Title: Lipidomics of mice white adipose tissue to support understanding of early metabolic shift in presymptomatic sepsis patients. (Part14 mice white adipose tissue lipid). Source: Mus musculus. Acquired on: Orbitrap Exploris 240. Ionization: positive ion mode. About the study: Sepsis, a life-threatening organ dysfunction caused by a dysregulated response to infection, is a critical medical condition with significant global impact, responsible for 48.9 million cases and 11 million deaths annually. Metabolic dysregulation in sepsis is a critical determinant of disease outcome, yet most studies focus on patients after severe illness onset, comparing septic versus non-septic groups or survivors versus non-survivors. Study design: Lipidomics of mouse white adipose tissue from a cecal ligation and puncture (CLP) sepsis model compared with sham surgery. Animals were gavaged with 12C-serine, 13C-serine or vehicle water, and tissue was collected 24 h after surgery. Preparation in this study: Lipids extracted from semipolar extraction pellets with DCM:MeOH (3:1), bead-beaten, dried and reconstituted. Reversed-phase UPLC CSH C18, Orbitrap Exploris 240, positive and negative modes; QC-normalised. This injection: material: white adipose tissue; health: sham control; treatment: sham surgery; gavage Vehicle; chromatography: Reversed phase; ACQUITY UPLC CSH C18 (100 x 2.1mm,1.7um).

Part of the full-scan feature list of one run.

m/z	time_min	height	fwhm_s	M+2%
824.982	13.31	9.4e5	5	-
1017.264	13.31	9.1e5	5	-
836.115	13.31	8.3e5	5	-
894.659	13.31	8.2e5	5	-
739.551	13.31	7.7e5	16	-
1023.218	13.31	6.7e5	3	-
852.376	13.31	5.7e5	3	-
787.136	13.31	5.7e5	7	-
1223.326	13.32	4.5e6	4	73
1222.325	13.32	3.5e6	4	-
1029.282	13.32	2.0e6	7	-
782.575	13.32	1.1e6	3	-
769.343	13.32	9.9e5	8	-
826.857	13.32	9.5e5	7	-
773.654	13.33	1.2e6	3	-
774.458	13.33	1.1e6	5	-
761.561	13.33	1.0e6	7	-
775.572	13.33	9.3e5	4	-
790.462	13.33	9.0e5	5	-
819.728	13.33	8.8e5	4	-
803.475	13.33	8.3e5	5	-
1235.250	13.33	7.9e5	3	-
783.912	13.33	7.0e5	6	-
1122.221	13.33	5.8e5	4	-
782.354	13.33	5.6e5	6	-
784.020	13.34	1.3e6	4	-
1178.194	13.34	8.2e5	8	-
772.683	13.34	7.1e5	3	-
950.706	13.34	6.5e5	7	-
1181.191	13.34	5.7e5	10	-
795.589	13.35	9.8e5	7	-
804.929	13.35	7.6e5	5	-
764.343	13.35	7.5e5	5	-
799.923	13.35	7.2e5	3	-
792.140	13.35	7.2e5	5	-
826.161	13.35	6.2e5	5	-
982.258	13.36	1.9e6	3	-
788.471	13.36	6.6e5	4	-
1116.355	13.37	1.5e6	12	-
722.528	13.37	1.5e6	21	-
